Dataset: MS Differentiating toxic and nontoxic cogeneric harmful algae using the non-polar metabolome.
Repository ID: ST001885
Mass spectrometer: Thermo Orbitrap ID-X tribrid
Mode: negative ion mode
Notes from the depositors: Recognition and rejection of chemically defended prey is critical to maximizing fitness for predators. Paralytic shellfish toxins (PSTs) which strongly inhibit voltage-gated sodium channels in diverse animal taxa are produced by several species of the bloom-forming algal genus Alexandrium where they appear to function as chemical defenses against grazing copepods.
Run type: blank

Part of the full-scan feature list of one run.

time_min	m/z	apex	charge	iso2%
6.50	468.993	5.7e4	-	-
6.50	432.992	5.5e4	-	-
6.50	631.020	5.2e4	-	-
6.50	607.021	5.0e4	-	-
6.50	1366.979	4.7e4	-	-
6.50	665.005	4.5e4	-	-
6.50	815.033	4.4e4	-	-
6.50	459.028	4.4e4	-	-
6.50	721.048	4.1e4	-	-
6.50	657.035	4.0e4	-	-
6.51	449.023	8.0e4	-	-
6.51	303.007	7.4e4	-	-
6.51	336.993	6.1e4	-	-
6.51	264.991	6.1e4	-	-
6.51	577.031	6.0e4	-	-
6.51	333.018	5.7e4	-	-
6.51	427.021	5.6e4	-	-
6.51	541.031	5.5e4	-	-
6.51	527.016	5.4e4	-	-
6.51	298.996	5.4e4	-	-
6.51	485.024	5.1e4	-	-
6.51	186.999	5.1e4	-	-
6.51	295.001	5.1e4	-	-
6.51	550.997	4.9e4	-	-
6.51	397.030	4.9e4	-	-
6.51	545.026	4.7e4	-	-
6.51	453.018	4.6e4	-	-
6.51	751.020	4.5e4	-	-
6.51	563.015	4.1e4	-	-
6.51	595.001	4.0e4	-	-
6.52	569.518	9.3e4	-	-
6.52	401.005	8.3e4	-	-
6.52	368.999	7.0e4	-	-
6.52	675.666	6.6e4	-	-
6.52	572.997	4.8e4	-	-
6.52	843.027	4.2e4	-	-
6.53	825.037	4.9e4	-	-
6.53	705.037	4.4e4	-	-
6.54	493.030	4.5e4	-	-
6.55	629.043	4.0e4	-	-
6.55	382.994	7.9e4	-	-
6.55	1412.338	7.5e4	1	-
6.55	331.002	5.2e4	-	-
6.55	265.011	4.7e4	-	-
6.55	240.991	4.3e4	-	-
6.56	779.052	4.7e4	-	-
6.56	403.021	4.5e4	-	-
6.56	354.983	4.1e4	-	-
6.57	319.001	6.3e4	-	-
6.57	627.028	4.5e4	-	-
6.57	741.054	4.4e4	-	-
6.57	557.024	4.0e4	-	-
6.58	714.844	4.4e4	-	-
6.59	216.989	4.8e4	-	-
6.59	354.999	4.4e4	-	-
6.59	258.982	4.1e4	-	-
6.60	480.993	4.9e4	-	-
6.60	737.594	4.5e4	-	-
6.60	641.023	4.1e4	-	-
6.61	693.524	9.1e4	-	-
6.61	339.007	6.8e4	-	-
6.62	705.036	4.1e4	-	-
6.64	218.989	8.2e4	-	-
6.64	266.987	5.8e4	-	-
6.64	356.998	5.1e4	-	-
6.64	431.015	5.1e4	-	-
6.64	593.082	5.0e4	-	-
6.64	331.001	5.0e4	-	-
6.64	319.001	4.8e4	-	-
6.64	777.036	4.7e4	-	-
6.64	416.999	4.4e4	-	-
6.64	643.020	4.2e4	-	-
6.64	379.020	4.1e4	-	-
6.64	763.040	4.1e4	-	-
6.65	563.015	4.3e4	-	-
6.65	1572.328	4.1e4	-	-
6.66	1525.339	8.9e4	1	-
6.66	305.003	6.4e4	-	-
6.66	659.014	4.6e4	-	-
6.66	1570.331	4.3e4	-	-
6.66	437.006	4.1e4	-	-
6.66	324.992	4.1e4	-	-
6.66	775.039	4.0e4	-	-
6.66	226.979	4.0e4	-	-
6.67	649.010	5.5e4	-	-
6.67	377.004	5.1e4	-	-
6.67	543.027	4.1e4	-	-
6.68	1075.714	8.9e4	1	-
6.68	236.996	8.8e4	-	-
6.68	288.992	6.1e4	-	-
6.68	550.997	5.0e4	-	-
6.68	503.015	4.7e4	-	-
6.68	286.996	4.3e4	-	-
6.68	699.027	4.1e4	-	-
6.68	461.043	4.0e4	-	-
6.68	226.995	1.2e5	-	-
6.68	302.987	6.4e4	-	-
6.68	879.046	4.2e4	-	-
6.68	865.030	4.2e4	-	-
6.68	212.996	4.1e4	-	-
